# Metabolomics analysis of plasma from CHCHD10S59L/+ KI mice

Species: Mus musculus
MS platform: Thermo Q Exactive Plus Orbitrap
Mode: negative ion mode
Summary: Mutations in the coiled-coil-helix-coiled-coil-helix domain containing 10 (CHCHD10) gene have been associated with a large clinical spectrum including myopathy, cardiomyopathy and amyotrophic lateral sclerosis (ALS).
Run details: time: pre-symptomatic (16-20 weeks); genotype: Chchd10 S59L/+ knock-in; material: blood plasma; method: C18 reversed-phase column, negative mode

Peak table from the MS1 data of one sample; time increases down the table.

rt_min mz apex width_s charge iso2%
0.71 847.806 2.0e5 2 - -
0.71 727.808 1.9e5 3 - -
0.71 112.952 1.8e5 5 - -
0.72 795.794 2.5e5 3 - -
0.72 521.914 4.9e5 6 - -
0.72 674.860 4.1e5 6 - -
0.72 562.815 3.4e5 3 - -
0.72 742.848 3.0e5 4 - -
0.72 761.800 2.5e5 2 1 -
0.72 749.835 2.2e5 4 - -
0.72 548.840 2.1e5 4 - -
0.72 811.769 2.0e5 2 - -
0.72 803.780 1.9e5 3 1 -
0.72 846.762 1.7e5 2 - -
0.73 837.773 2.9e5 2 - -
0.73 769.786 1.8e5 3 - -
0.73 714.841 5.4e5 6 - -
0.73 816.822 3.5e5 6 - -
0.73 850.815 2.4e5 6 - -
0.74 825.311 2.0e5 4 - -
0.74 522.915 1.9e5 6 - -
0.74 198.945 4.0e5 4 - -
0.74 706.853 2.7e5 5 - -
0.74 782.783 2.7e5 2 - -
0.74 697.324 2.3e5 3 - -
0.75 758.821 6.2e5 6 1 -
0.75 830.751 4.4e5 3 - -
0.75 723.828 4.4e5 3 - -
0.75 826.809 4.3e5 6 - -
0.75 867.789 3.4e5 5 - -
0.75 805.746 3.1e5 4 - -
0.75 730.815 1.1e6 4 1 -
0.75 764.809 1.1e6 5 - -
0.75 798.802 1.1e6 4 1 16
0.75 806.789 9.9e5 5 1 22
0.75 832.797 9.2e5 5 1 -
0.75 637.824 9.0e5 4 - -
0.75 857.758 8.3e5 3 - -
0.75 790.815 8.0e5 5 - -
0.75 600.781 6.9e5 3 - -
0.75 712.795 4.9e5 3 1 -
0.75 825.811 4.7e5 6 - -
0.75 670.767 4.2e5 3 - -
0.75 822.717 2.8e5 3 - -
0.75 800.304 2.6e5 4 2 -
0.75 555.861 2.1e5 4 - -
0.75 766.810 1.8e5 3 - -
0.75 839.737 1.7e5 2 - -
0.75 696.822 6.5e5 4 1 -
0.75 765.310 4.1e5 4 - -
0.75 773.298 4.0e5 3 1 -
0.75 731.316 3.0e5 4 - -
0.75 833.298 3.0e5 4 2 -
0.75 662.827 2.8e5 4 - -
0.75 640.819 2.6e5 4 - -
0.75 791.316 2.6e5 2 - -
0.75 747.291 2.4e5 3 1 -
0.75 782.285 2.2e5 4 - -
0.75 754.729 2.0e5 3 - -
0.76 757.824 8.1e5 6 - -
0.76 606.873 6.6e5 6 1 -
0.76 858.802 4.4e5 5 1 -
0.76 680.847 3.8e5 6 - -
0.76 757.323 3.4e5 3 - -
0.76 849.271 3.4e5 2 2 -
0.76 799.305 3.0e5 5 - -
0.76 705.310 2.6e5 4 1 -
0.76 450.830 2.5e5 2 - -
0.76 867.292 2.5e5 5 - -
0.76 532.793 2.2e5 3 - -
0.76 572.830 2.1e5 3 - -
0.76 728.769 1.8e5 2 1 -
0.76 213.085 1.7e5 8 - -
0.76 738.802 8.8e5 4 1 -
0.76 746.789 8.5e5 3 1 22
0.76 722.828 8.5e5 5 - -
0.76 806.744 5.8e5 3 - -
0.76 782.828 5.6e5 5 - -
0.76 748.835 5.5e5 5 2 -
0.76 296.883 5.3e5 4 - -
0.76 815.279 4.5e5 2 1 -
0.76 791.816 4.2e5 5 - -
0.76 796.756 4.0e5 3 1 -
0.76 84.989 3.9e5 3 - -
0.76 807.291 3.8e5 3 1 -
0.76 602.779 3.4e5 3 - -
0.76 831.750 3.1e5 4 1 -
0.76 380.844 2.3e5 4 - -
0.76 68.994 2.0e5 2 - -
0.76 789.271 1.9e5 3 - -
0.76 797.256 1.7e5 2 - -
0.77 668.769 1.0e6 3 1 -
0.77 605.876 1.0e6 6 - -
0.77 780.783 9.5e5 4 1 -
0.77 848.770 8.9e5 4 1 32
0.77 448.832 7.9e5 3 - -
0.77 822.763 7.8e5 4 1 26
0.77 858.756 7.4e5 4 1 -
0.77 866.790 6.9e5 4 - -
0.77 820.718 5.2e5 4 - -
0.77 754.776 4.9e5 3 1 -
0.77 752.730 4.3e5 3 - -
0.77 781.284 3.3e5 3 - -
0.77 762.764 3.1e5 2 1 -
0.77 739.304 3.0e5 3 - -
0.77 841.285 2.8e5 5 - -
0.77 732.317 2.6e5 2 - -
0.77 504.842 2.5e5 1 - -
0.77 670.814 2.5e5 4 - -
0.77 838.737 2.3e5 3 - -
0.77 654.840 2.3e5 4 - -
0.77 724.781 2.3e5 4 - -
0.77 823.265 2.1e5 3 - -
0.77 656.792 2.1e5 3 - -
0.77 765.809 5.6e5 4 - -
0.77 864.744 4.5e5 4 1 -
0.77 173.104 4.5e5 2 - -
0.77 857.259 2.5e5 3 1 -
0.77 723.330 2.2e5 4 - -
0.77 684.742 2.1e5 3 - -
0.77 708.807 2.0e5 3 - -
0.78 222.049 3.2e5 4 - -
0.78 241.092 3.0e5 3 - -
0.78 678.802 2.9e5 3 - -
0.78 240.010 2.2e5 2 - -
0.78 766.309 2.0e5 3 - -
0.79 132.922 4.2e5 1 - -
0.79 459.947 2.9e5 1 - -
0.79 375.986 2.7e5 1 - -
0.79 767.844 2.5e5 2 - -
0.79 527.935 2.0e5 2 - -
0.79 611.897 2.0e5 1 - -
0.79 443.973 1.8e5 1 - -
0.79 500.974 1.1e6 2 - -
0.79 417.012 1.1e6 2 - -
0.79 485.000 6.3e5 2 - -
0.79 516.948 6.1e5 2 - -
0.79 704.937 4.6e5 2 - -
0.79 199.033 4.2e5 3 - -
0.79 720.911 4.1e5 2 - -
0.79 552.988 3.5e5 2 - -
0.79 683.882 3.3e5 3 - -
0.79 307.998 3.3e5 2 - -
0.79 736.885 3.2e5 2 - -
0.79 600.909 2.8e5 2 - -
0.79 715.831 2.8e5 2 - -
0.79 599.920 2.7e5 2 - -
0.79 804.872 2.6e5 2 - -
0.79 292.003 2.1e5 1 - -
0.79 835.831 2.1e5 2 - -
0.79 511.940 2.0e5 1 - -
0.79 375.965 1.9e5 1 - -
0.79 752.859 1.7e5 1 - -
0.79 395.957 9.8e5 3 - -
0.79 568.961 7.4e5 2 - -
0.79 584.935 7.2e5 2 1 -
0.79 229.023 7.0e5 4 - -
0.79 448.960 5.8e5 2 - -
0.79 652.923 5.8e5 2 - -
0.79 463.945 5.6e5 2 - -
0.79 495.893 5.1e5 3 - -
0.79 631.868 5.1e5 3 - -
0.79 156.027 5.0e5 1 - -
0.79 297.011 4.7e5 3 - -
0.79 380.973 3.8e5 2 - -
0.79 531.933 3.3e5 3 - -
0.79 668.897 3.2e5 2 - -
0.79 620.975 3.1e5 2 - -
0.79 390.001 2.9e5 2 - -
0.79 391.959 2.4e5 2 - -
0.79 532.921 2.0e5 2 - -
0.79 751.871 1.8e5 2 - -
0.80 411.932 1.1e6 3 - -
0.80 547.907 6.4e5 3 - -
0.80 563.880 6.0e5 3 - -
0.80 254.026 4.9e5 2 - -
0.80 322.014 4.8e5 2 - -
0.80 615.894 4.6e5 2 - -
0.80 636.949 4.6e5 2 - -
0.80 699.856 4.2e5 2 - -
0.80 292.059 3.2e5 4 - -
0.80 579.854 2.8e5 3 - -
0.80 783.818 2.3e5 2 - -
0.80 489.937 2.2e5 2 1 -
0.80 541.950 2.1e5 2 - -
0.80 313.114 1.9e5 2 - -
0.80 557.924 1.9e5 2 1 -
0.80 421.949 1.9e5 2 - -
0.80 625.912 1.8e5 1 - -
0.80 609.938 1.7e5 1 - -
0.80 343.944 1.0e6 3 1 16
0.80 479.919 9.1e5 3 - -
0.80 427.905 6.1e5 3 - -
0.80 275.957 3.4e5 3 - -
0.80 337.988 3.1e5 3 - -
0.80 405.975 2.9e5 2 - -
0.80 647.842 2.8e5 3 - -
0.80 473.962 2.6e5 2 - -
0.80 202.012 2.4e5 2 - -
0.80 361.037 2.0e5 2 - -
